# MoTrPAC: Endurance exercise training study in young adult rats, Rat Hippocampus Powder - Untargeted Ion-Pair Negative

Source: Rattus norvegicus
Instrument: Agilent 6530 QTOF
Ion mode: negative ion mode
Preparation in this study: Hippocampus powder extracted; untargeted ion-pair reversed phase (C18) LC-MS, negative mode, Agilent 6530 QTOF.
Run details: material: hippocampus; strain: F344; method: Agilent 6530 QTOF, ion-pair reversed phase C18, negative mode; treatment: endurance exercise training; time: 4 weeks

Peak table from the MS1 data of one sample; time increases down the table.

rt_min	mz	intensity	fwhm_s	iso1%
2.36	583.300	2.7e3	8	-
2.36	530.198	2.6e3	6	-
2.36	459.125	2.5e3	8	-
2.36	671.323	2.4e3	6	-
2.36	595.339	1.9e3	4	-
2.36	665.303	1.9e3	9	-
2.36	111.021	1.7e3	11	-
2.36	676.233	1.7e3	12	-
2.36	588.212	1.6e3	7	-
2.36	699.118	1.6e3	14	-
2.36	867.319	1.3e3	5	-
2.36	523.059	1.3e3	4	-
2.36	453.191	1.3e3	7	-
2.36	606.181	1.2e3	5	-
2.36	124.008	1.2e3	8	-
2.36	784.295	1.2e3	6	-
2.36	677.342	1.2e3	4	-
2.36	606.272	1.1e3	5	-
2.36	878.257	1.1e3	10	-
2.36	465.147	1.1e3	7	-
2.36	505.087	1.0e3	8	-
2.38	359.150	4.9e3	10	-
2.38	402.159	4.1e3	9	-
2.38	702.294	3.8e3	7	-
2.38	512.226	3.8e3	8	37
2.38	558.164	3.6e3	7	-
2.38	594.229	3.5e3	9	39
2.38	696.275	3.4e3	7	-
2.38	397.142	3.4e3	9	-
2.38	130.088	3.3e3	10	-
2.38	714.246	3.0e3	8	46
2.38	555.235	2.7e3	7	-
2.38	448.195	2.3e3	6	-
2.38	720.267	2.1e3	8	70
2.38	796.249	2.0e3	9	-
2.38	718.256	1.8e3	8	-
2.38	827.219	1.7e3	9	-
2.38	778.278	1.6e3	8	-
2.38	747.305	1.6e3	7	-
2.38	676.135	1.5e3	9	-
2.38	849.351	1.5e3	5	-
2.38	524.265	1.5e3	17	-
2.38	569.189	1.4e3	5	-
2.38	379.174	1.4e3	7	-
2.38	543.123	1.3e3	20	-
2.38	535.109	1.2e3	5	-
2.38	670.215	1.2e3	8	-
2.38	547.148	1.2e3	19	-
2.38	577.115	1.2e3	15	-
2.39	441.153	3.9e3	12	-
2.39	130.944	3.1e3	40	-
2.39	512.080	2.9e3	14	-
2.39	567.190	2.8e3	8	-
2.39	565.183	2.4e3	7	-
2.39	559.167	2.3e3	6	-
2.39	647.183	2.2e3	13	-
2.39	701.096	2.1e3	12	-
2.39	623.133	2.0e3	23	-
2.39	725.177	1.9e3	10	-
2.39	601.270	1.8e3	7	-
2.39	708.313	1.7e3	5	-
2.39	412.112	1.6e3	9	-
2.39	815.267	1.6e3	5	-
2.39	653.202	1.4e3	4	-
2.39	742.397	1.3e3	5	-
2.39	570.139	1.3e3	18	-
2.39	625.134	1.2e3	9	-
2.39	640.164	1.1e3	9	-
2.39	873.336	1.1e3	4	-
2.39	423.083	1.1e3	6	-
2.39	651.186	1.1e3	7	-
2.41	625.201	4.3e3	11	36
2.41	631.220	3.1e3	11	-
2.41	543.199	2.8e3	8	-
2.41	649.192	2.3e3	10	-
2.41	110.025	2.2e3	9	-
2.41	432.073	2.1e3	10	-
2.41	490.097	2.0e3	10	-
2.41	674.142	2.0e3	8	-
2.41	492.092	1.6e3	6	-
2.41	493.110	1.4e3	6	-
2.41	833.229	1.3e3	5	-
2.41	484.162	1.3e3	9	-
2.41	707.110	1.3e3	7	-
2.41	574.096	1.2e3	12	-
2.41	683.118	1.2e3	9	-
2.43	359.003	4.7e3	14	24
2.43	509.113	3.9e3	13	-
2.43	472.124	3.6e3	11	28
2.43	572.099	2.3e3	14	-
2.43	560.147	2.2e3	12	-
2.43	536.058	2.0e3	15	-
2.43	696.125	1.5e3	16	-
2.43	588.067	1.4e3	9	-
2.43	656.175	1.4e3	6	-
2.43	699.108	1.3e3	14	-
2.43	514.075	1.3e3	14	-
2.43	707.205	1.3e3	10	-
2.43	569.093	1.3e3	12	-
2.43	781.118	1.2e3	19	-
2.43	637.237	1.1e3	8	-
2.43	668.209	1.1e3	4	-
2.43	583.150	1.0e3	5	-
2.44	554.128	4.5e3	11	-
2.44	662.189	3.0e3	10	-
2.44	325.065	3.0e3	13	-
2.44	543.051	2.9e3	11	-
2.44	494.108	2.4e3	13	-
2.44	540.045	2.1e3	11	-
2.44	517.140	1.6e3	10	-
2.44	591.113	1.5e3	16	-
2.44	325.986	1.4e3	9	-
2.44	100.934	1.3e3	12	-
2.44	565.034	1.3e3	15	-
2.44	500.127	1.3e3	12	-
2.44	689.131	1.2e3	11	-
2.44	115.921	1.2e3	18	-
2.44	658.112	1.1e3	16	-
2.44	464.037	1.1e3	27	-
2.44	634.060	1.0e3	13	-
2.46	576.110	3.4e3	9	-
2.46	534.072	2.6e3	10	-
2.46	441.007	2.3e3	16	-
2.46	347.049	1.7e3	7	-
2.46	545.046	1.6e3	13	-
2.46	378.117	1.6e3	5	-
2.46	416.019	1.3e3	14	-
2.46	585.101	1.1e3	11	-
2.48	342.988	1.6e3	10	-
2.48	692.059	1.6e3	6	-
2.48	483.054	1.5e3	24	-
2.48	443.002	1.4e3	8	-
2.48	523.010	1.4e3	11	-
2.48	1079.941	1.1e3	26	-
2.48	786.027	1.0e3	10	-
2.49	423.034	3.2e3	13	-
2.49	134.047	2.6e3	10	-
2.49	610.067	1.8e3	25	-
2.49	710.044	1.8e3	23	-
2.49	616.076	1.6e3	10	-
2.49	429.052	1.6e3	11	-
2.49	132.924	1.6e3	22	-
2.49	792.053	1.3e3	7	-
2.49	407.067	1.2e3	11	-
2.49	581.018	1.1e3	9	-
2.51	505.037	2.9e3	12	-
2.51	401.052	2.8e3	12	-
2.51	141.017	1.5e3	21	-
2.53	628.043	1.6e3	31	-
2.53	538.987	1.6e3	6	-
2.53	636.973	1.1e3	12	-
2.54	458.099	1.4e3	18	-
2.56	638.972	2.1e3	18	-
2.56	299.006	1.4e3	20	-
2.56	576.941	1.2e3	16	-
2.58	556.970	2.8e3	20	-
2.58	540.968	1.3e3	9	-
2.59	463.011	2.7e3	18	-
2.59	474.968	2.1e3	20	-
2.59	620.998	2.0e3	14	-
2.59	398.982	1.8e3	16	-
2.59	796.962	1.2e3	12	-
2.59	482.981	1.2e3	12	-
2.59	572.938	1.1e3	5	-
2.61	374.995	1.7e3	10	-
2.61	640.966	1.6e3	18	-
2.61	545.014	1.5e3	14	-
2.61	529.922	1.4e3	9	-
2.61	814.929	1.3e3	12	-
2.61	592.938	1.2e3	19	-
2.63	217.003	2.5e3	28	-
2.63	562.986	1.6e3	20	-
2.63	656.950	1.4e3	16	-
2.63	234.975	1.4e3	27	-
2.63	732.929	1.1e3	15	-
2.63	610.904	1.1e3	6	-
2.64	456.996	1.9e3	16	-
2.64	558.965	1.7e3	19	-
2.64	574.947	1.6e3	11	-
2.64	720.974	1.4e3	5	-
2.64	658.941	1.4e3	14	-
2.64	714.959	1.2e3	9	-
2.64	738.952	1.1e3	14	-
2.66	381.009	1.5e3	23	-
2.66	756.942	1.4e3	10	-
2.66	614.924	1.3e3	14	-
2.66	662.986	1.2e3	6	-
2.66	532.922	1.1e3	21	-
2.68	480.985	2.1e3	26	-
2.68	498.984	2.0e3	6	-
2.69	580.986	1.4e3	14	-
2.69	598.956	1.3e3	14	-
2.71	680.958	1.1e3	8	-
2.73	516.955	1.2e3	25	-
2.73	514.958	1.2e3	11	-
2.74	216.854	3.2e3	41	-
2.81	392.965	1.2e3	21	-
3.01	129.061	1.2e3	12	-
3.11	574.944	1.2e3	16	-
3.13	658.941	1.1e3	21	-
3.19	598.957	1.6e3	30	-
3.26	498.983	1.7e3	25	-
3.26	234.976	1.2e3	15	-
3.26	580.985	1.1e3	28	-
3.28	505.000	1.1e3	12	-
3.34	576.939	1.4e3	23	-
3.39	965.999	1.1e3	20	-
3.41	516.955	1.4e3	32	-
3.44	102.976	1.1e3	13	-
3.46	118.925	1.3e3	9	-
3.48	574.952	1.2e3	13	-
3.48	658.943	1.1e3	10	-
3.49	217.003	2.1e3	21	-
3.49	422.998	1.3e3	26	-
3.53	529.924	1.1e3	32	-
3.54	199.851	1.4e3	4	-
3.58	700.043	1.5e3	3	-
3.59	353.027	2.1e3	9	-
3.59	500.081	1.1e3	11	-
3.61	337.063	1.6e3	8	-
3.63	366.998	4.9e3	20	-
3.64	243.976	1.9e3	7	-
3.64	478.099	1.6e3	20	-
3.66	436.109	2.2e3	17	-
3.66	165.960	1.8e3	7	-
3.68	185.971	1.1e3	20	-
3.69	202.982	2.0e3	6	-
3.69	349.018	1.9e3	22	-
3.69	98.025	1.8e3	16	-
3.71	267.073	2.2e3	15	-
3.71	346.013	1.5e3	25	-
3.73	293.100	1.1e3	11	-
3.74	332.050	1.2e3	15	-
3.76	100.934	3.4e3	21	-
3.76	133.924	1.1e3	23	-
3.78	227.961	4.1e3	18	-
3.78	535.152	1.2e3	19	-
3.79	184.972	4.9e3	17	-
3.79	228.960	1.1e3	19	-
3.81	415.129	1.9e3	15	-
3.81	181.977	1.5e3	15	-
3.83	367.998	1.2e3	19	-
3.94	515.046	1.8e3	17	-
3.96	700.046	1.5e3	16	-
3.96	537.028	1.3e3	12	-
3.97	715.009	1.1e3	9	72
3.99	540.036	1.2e3	11	-
3.99	718.020	1.2e3	11	-
3.99	359.045	1.2e3	8	-
4.01	722.028	1.2e3	13	-
4.01	723.027	1.1e3	11	-
4.01	371.001	1.1e3	9	-
4.02	678.063	1.7e3	13	-
4.02	522.062	1.3e3	16	-
4.02	719.020	1.1e3	8	-
4.04	353.028	2.2e3	21	-
4.04	346.011	1.2e3	6	-
4.06	725.033	1.2e3	14	-
4.09	429.137	2.4e3	9	-
4.11	216.854	1.3e3	8	-
4.11	1079.942	1.2e3	17	-
4.12	1037.931	2.5e3	15	-
4.12	199.851	1.2e3	6	-
4.14	158.939	3.4e3	8	-
4.19	415.122	2.6e3	7	29
4.21	698.213	1.9e3	4	23
4.24	601.072	1.4e3	6	-
4.26	472.999	1.2e3	14	-
4.26	144.976	1.2e3	9	-
4.26	458.035	1.1e3	12	-
4.27	622.001	1.9e3	11	26
4.27	303.013	1.8e3	16	-
4.27	317.980	1.7e3	10	-
4.27	607.036	1.3e3	7	-
4.27	442.069	1.2e3	14	-
4.29	320.987	2.9e3	10	-
4.29	303.016	1.4e3	23	-
4.29	636.966	1.2e3	10	63
4.29	113.926	1.2e3	8	-
4.29	141.981	1.2e3	5	-
4.29	639.975	1.1e3	10	-
4.29	88.041	1.1e3	11	-
4.31	125.966	4.5e3	9	-
4.31	100.934	3.9e3	10	-
4.31	169.955	1.5e3	8	-
4.31	322.985	1.2e3	11	-
4.32	133.924	1.4e3	10	-
4.44	365.135	2.7e3	11	-
4.46	498.174	2.9e3	9	34
4.61	117.929	1.5e3	24	-
4.62	216.854	1.7e3	18	-
4.64	199.851	1.9e3	14	-
4.64	246.075	1.4e3	10	-
4.64	337.025	1.3e3	7	-
4.64	442.084	1.2e3	8	-
4.64	164.071	1.2e3	7	-
4.64	1041.038	1.2e3	10	-
4.66	118.926	2.2e3	6	-
4.66	351.132	1.2e3	7	-
4.66	498.020	1.1e3	8	-
4.67	99.926	1.4e3	13	-
4.71	504.040	1.1e3	10	-
4.82	217.004	1.7e3	14	-
4.82	652.180	1.1e3	15	-
4.84	997.189	1.6e3	11	-
4.86	141.017	1.3e3	47	-
4.86	383.113	1.1e3	13	-
4.87	627.017	1.7e3	15	-
4.87	634.153	1.1e3	15	-
4.89	645.088	2.4e3	13	-
4.89	603.040	1.8e3	12	-
4.89	1075.130	1.2e3	10	-
4.91	975.206	4.3e3	8	35
4.91	569.103	4.1e3	15	24
4.91	660.055	1.3e3	15	-
4.91	585.071	1.1e3	19	-
4.92	134.895	1.2e3	29	-
4.92	601.041	1.2e3	15	-
4.92	658.949	1.1e3	15	-
4.94	234.975	1.4e3	11	-
4.94	703.005	1.3e3	11	-
4.94	600.035	1.3e3	12	-
5.04	347.946	1.2e3	12	-
5.06	130.945	2.9e3	10	-
5.11	1051.945	1.4e3	65	56
5.12	425.081	1.3e3	12	-
5.14	504.937	1.1e3	24	-
5.19	742.148	1.2e3	6	-
5.21	529.925	1.5e3	43	-
5.22	543.022	2.0e3	10	-
5.22	447.922	1.1e3	24	-
5.24	891.113	4.1e3	8	28
5.24	467.036	2.5e3	13	-
5.24	913.094	1.8e3	9	-
5.26	544.979	3.6e3	13	45
5.26	102.976	2.6e3	31	-
5.26	557.986	1.6e3	12	58
5.26	933.160	1.2e3	11	-
5.27	429.948	1.3e3	18	-
5.29	365.918	1.2e3	17	-
5.34	201.957	1.2e3	18	-
5.36	779.119	1.6e3	5	-
5.36	159.940	1.3e3	9	-
5.37	333.060	3.6e3	6	-
5.42	241.012	1.3e3	9	-
5.45	135.030	2.5e3	13	-
5.45	433.037	1.4e3	9	-
5.47	210.044	1.5e3	18	-
5.50	1079.942	1.9e3	22	46
5.52	595.936	2.6e3	4	-
5.52	517.975	2.2e3	5	-
5.52	449.976	1.7e3	6	-
5.54	547.084	5.0e3	5	16
5.54	469.036	2.8e3	5	-
5.54	569.066	2.5e3	4	-
5.54	417.948	2.3e3	9	44
5.55	142.999	3.6e3	13	-
5.55	465.065	3.5e3	6	29
5.55	499.968	2.7e3	7	-
5.55	347.026	2.4e3	8	-
5.55	696.972	1.5e3	6	-
5.55	483.077	1.3e3	5	-
5.57	628.884	2.4e3	9	-
5.57	117.019	1.5e3	7	-
5.59	449.070	4.2e3	6	28
5.59	189.005	2.8e3	7	-
5.59	447.018	1.2e3	8	-
5.59	697.974	1.2e3	6	-
5.59	419.962	1.2e3	7	-
5.60	630.900	2.3e3	8	-
5.60	365.035	1.5e3	9	-
5.60	471.052	1.5e3	5	-
5.60	304.079	1.4e3	8	-
5.60	399.939	1.3e3	8	-
5.60	254.991	1.2e3	8	-
5.60	431.026	1.1e3	7	-
5.62	596.943	3.2e3	16	41
5.62	632.912	2.5e3	8	-
5.62	238.996	1.6e3	10	-
5.62	401.954	1.5e3	14	-
5.62	563.020	1.3e3	8	-
5.62	826.899	1.1e3	5	-
5.64	828.915	1.6e3	7	35
5.64	444.091	1.1e3	7	-
5.65	115.004	2.2e3	10	-
5.65	830.925	2.2e3	7	29
5.65	403.969	2.0e3	7	-
5.65	327.113	1.3e3	8	-
5.65	365.037	1.3e3	9	-
5.65	565.035	1.2e3	7	-
5.65	895.987	1.2e3	9	73
5.65	85.030	1.0e3	10	-
5.67	351.057	2.0e3	7	-
5.67	723.976	1.9e3	11	43
5.67	373.039	1.6e3	12	-
5.67	111.010	1.5e3	10	-
5.67	721.964	1.4e3	11	55
5.69	87.009	3.0e3	10	-
5.69	99.010	2.9e3	9	-
5.69	112.988	2.7e3	9	-
